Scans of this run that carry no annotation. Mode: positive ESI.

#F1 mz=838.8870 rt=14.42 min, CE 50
strong (>30%): 110.072 155.831 475.341 113.098 407.095

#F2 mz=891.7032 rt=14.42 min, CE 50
strong (>30%): 1761.639 1313.732

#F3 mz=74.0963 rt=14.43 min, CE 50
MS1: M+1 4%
strong (>30%): 74.096
medium (5-30%): 46.065

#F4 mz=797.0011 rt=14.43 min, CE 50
strong (>30%): 767.444 654.360 553.312 546.258 793.960 467.189 714.361 466.281 530.288 684.364

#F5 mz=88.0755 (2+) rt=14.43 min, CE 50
strong (>30%): 88.076 70.065
medium (5-30%): 43.018 47.307 116.850 63.791 105.090 67.077 50.585 49.937 47.335 47.182

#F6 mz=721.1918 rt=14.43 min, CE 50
strong (>30%): 485.460

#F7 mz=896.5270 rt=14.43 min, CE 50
strong (>30%): 654.360

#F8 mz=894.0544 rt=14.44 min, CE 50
strong (>30%): 888.905 582.298

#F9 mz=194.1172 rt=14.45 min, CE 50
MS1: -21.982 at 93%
strong (>30%): 135.044 194.118
medium (5-30%): 58.065 107.049 154.849

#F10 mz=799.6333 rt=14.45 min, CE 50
strong (>30%): 767.460 517.428 766.472 434.832 434.999 555.495 784.680 654.358 577.880 635.781 446.146 558.561 434.422

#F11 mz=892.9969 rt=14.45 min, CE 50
strong (>30%): 472.206 826.618

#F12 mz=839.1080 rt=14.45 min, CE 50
strong (>30%): 110.072 120.080 220.099 792.279 176.078

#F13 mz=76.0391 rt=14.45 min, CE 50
strong (>30%): 76.039 41.945 45.884

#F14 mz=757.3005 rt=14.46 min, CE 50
strong (>30%): 654.359 570.588

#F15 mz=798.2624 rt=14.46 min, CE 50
strong (>30%): 5137.990 798.095

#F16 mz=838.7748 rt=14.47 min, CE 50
strong (>30%): 110.072 120.081 127.096 553.148 543.689

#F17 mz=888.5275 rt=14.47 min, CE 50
strong (>30%): 110.071 747.801 115.932 113.990

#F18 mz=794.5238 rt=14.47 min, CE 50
strong (>30%): 592.665 585.069 413.809 593.836 504.290 471.293 517.219 476.289 416.208 537.462 480.107 494.115 505.284 490.538 565.747 654.342 565.631 503.975

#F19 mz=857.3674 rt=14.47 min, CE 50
strong (>30%): 110.072 129.103 120.081
medium (5-30%): 445.318 189.131

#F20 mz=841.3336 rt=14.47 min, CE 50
strong (>30%): 767.443 654.356 772.432 820.481 467.184 553.310 768.448 693.384 795.429 749.436
medium (5-30%): 830.790 607.349 466.278 772.920 808.449 524.242 546.264 839.452

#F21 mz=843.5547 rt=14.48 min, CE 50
strong (>30%): 654.362

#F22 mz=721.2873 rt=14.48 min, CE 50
strong (>30%): 3629.242 1335.567

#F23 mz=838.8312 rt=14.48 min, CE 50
strong (>30%): 110.072 129.102 120.081 228.438 173.268

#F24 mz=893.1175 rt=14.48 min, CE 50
strong (>30%): 842.466 782.807

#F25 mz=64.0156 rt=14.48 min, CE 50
strong (>30%): 40.531

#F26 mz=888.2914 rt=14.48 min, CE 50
strong (>30%): 110.071 350.988 188.323 183.447

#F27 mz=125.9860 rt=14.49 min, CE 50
strong (>30%): 108.044 84.960 80.761 66.868 94.139 108.528

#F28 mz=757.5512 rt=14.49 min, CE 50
strong (>30%): 654.361

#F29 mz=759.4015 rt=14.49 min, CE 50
strong (>30%): 1609.246 1689.057 1105.546

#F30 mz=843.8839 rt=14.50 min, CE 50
strong (>30%): 804.453 654.359

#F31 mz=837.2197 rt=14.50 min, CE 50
strong (>30%): 110.071 685.699 94.262 195.422

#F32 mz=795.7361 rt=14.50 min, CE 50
strong (>30%): 110.071 84.081 295.226 542.140

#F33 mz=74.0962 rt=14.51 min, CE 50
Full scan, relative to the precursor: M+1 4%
strong (>30%): 74.096
medium (5-30%): 46.065

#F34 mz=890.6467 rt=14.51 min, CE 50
strong (>30%): 654.354 767.440 553.309 467.191 768.438 866.510 524.248
medium (5-30%): 772.422 813.420 867.514 637.331 749.428 795.407 546.259 655.359 727.384 607.359 628.346

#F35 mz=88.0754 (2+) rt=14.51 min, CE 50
strong (>30%): 88.076 70.065
medium (5-30%): 43.018 44.556 70.061 71.049 48.999 118.240 61.995 73.585 42.785

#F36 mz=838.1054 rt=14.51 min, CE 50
strong (>30%): 596.609 590.725 694.027 655.716 494.043 414.829 613.346 563.013 428.836 415.423 823.576 737.255 429.701 511.750 463.884

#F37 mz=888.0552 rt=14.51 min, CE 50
strong (>30%): 110.071 247.758 93.045 445.461 136.076 543.626 683.597

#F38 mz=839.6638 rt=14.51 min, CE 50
strong (>30%): 110.072 228.432 125.278 88.860 120.081 89.292

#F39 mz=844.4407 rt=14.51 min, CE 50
strong (>30%): 780.362

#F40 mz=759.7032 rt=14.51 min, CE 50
strong (>30%): 557.016 526.859

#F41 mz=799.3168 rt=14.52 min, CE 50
strong (>30%): 528.026 649.597

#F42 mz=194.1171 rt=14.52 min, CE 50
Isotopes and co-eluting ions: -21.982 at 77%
strong (>30%): 135.044 194.118
medium (5-30%): 107.049 58.065 109.985

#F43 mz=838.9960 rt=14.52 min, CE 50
strong (>30%): 110.071 213.136 93.045 191.067 598.117

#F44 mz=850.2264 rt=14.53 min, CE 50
strong (>30%): 840.664

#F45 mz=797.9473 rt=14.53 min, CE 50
strong (>30%): 767.442 555.267 460.156 541.925

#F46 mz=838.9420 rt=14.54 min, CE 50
strong (>30%): 110.071 208.102 129.103 217.956

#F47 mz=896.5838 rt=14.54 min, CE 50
strong (>30%): 765.231

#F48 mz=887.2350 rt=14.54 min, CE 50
strong (>30%): 110.071 129.102 243.015

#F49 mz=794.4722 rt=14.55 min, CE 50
strong (>30%): 494.121 482.017 554.707 789.379 484.702 611.065 419.947 402.255 761.503 606.152 696.588 571.177 613.766 665.002 660.885 582.472 503.660 438.023

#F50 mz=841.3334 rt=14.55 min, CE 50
strong (>30%): 654.355 767.435 553.306 772.425 655.358 467.186 768.439 656.371 466.274
medium (5-30%): 554.298 538.224 831.439 766.427 546.259 637.346 749.436 772.923 820.488

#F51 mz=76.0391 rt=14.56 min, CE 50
strong (>30%): 73.747 45.033

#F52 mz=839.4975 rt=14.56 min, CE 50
strong (>30%): 110.072 789.334 594.356 260.984 295.954

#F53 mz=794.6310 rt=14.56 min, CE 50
strong (>30%): 328.228 371.817 111.930 155.893

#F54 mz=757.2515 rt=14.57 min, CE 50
strong (>30%): 654.355 752.404 590.313 577.151

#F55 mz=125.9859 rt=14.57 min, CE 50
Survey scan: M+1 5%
strong (>30%): 108.044 84.960 92.003

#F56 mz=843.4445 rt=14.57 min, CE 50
strong (>30%): 654.352 553.294 412.310 620.458

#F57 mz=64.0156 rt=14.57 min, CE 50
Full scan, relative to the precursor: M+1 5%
strong (>30%): 47.068 49.702 44.228 42.251 42.640 59.525 52.936 51.800 52.748 55.954 61.200 54.412 43.424 40.042 53.011 42.075 50.887 52.986

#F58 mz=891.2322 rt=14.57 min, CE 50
strong (>30%): 767.445 654.364 655.365 866.508 820.493 553.312 835.419 841.171 768.443 637.336 764.398 546.260 878.466 467.189 773.424
medium (5-30%): 400.165 737.412 563.288

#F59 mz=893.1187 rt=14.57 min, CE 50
strong (>30%): 654.357

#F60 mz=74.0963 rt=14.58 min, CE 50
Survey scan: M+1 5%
strong (>30%): 74.096
medium (5-30%): 46.065

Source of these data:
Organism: Homo sapiens (uninfected)
Instrument: Thermo Orbitrap Exploris 240
This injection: treatment: vehicle (DMSO); material: red blood cells; health: uninfected; time: 8 h; chromatography: HILIC; Atlantis Premier BEH Z-HILIC (100 x 2.1mm, 1.7um)
Project: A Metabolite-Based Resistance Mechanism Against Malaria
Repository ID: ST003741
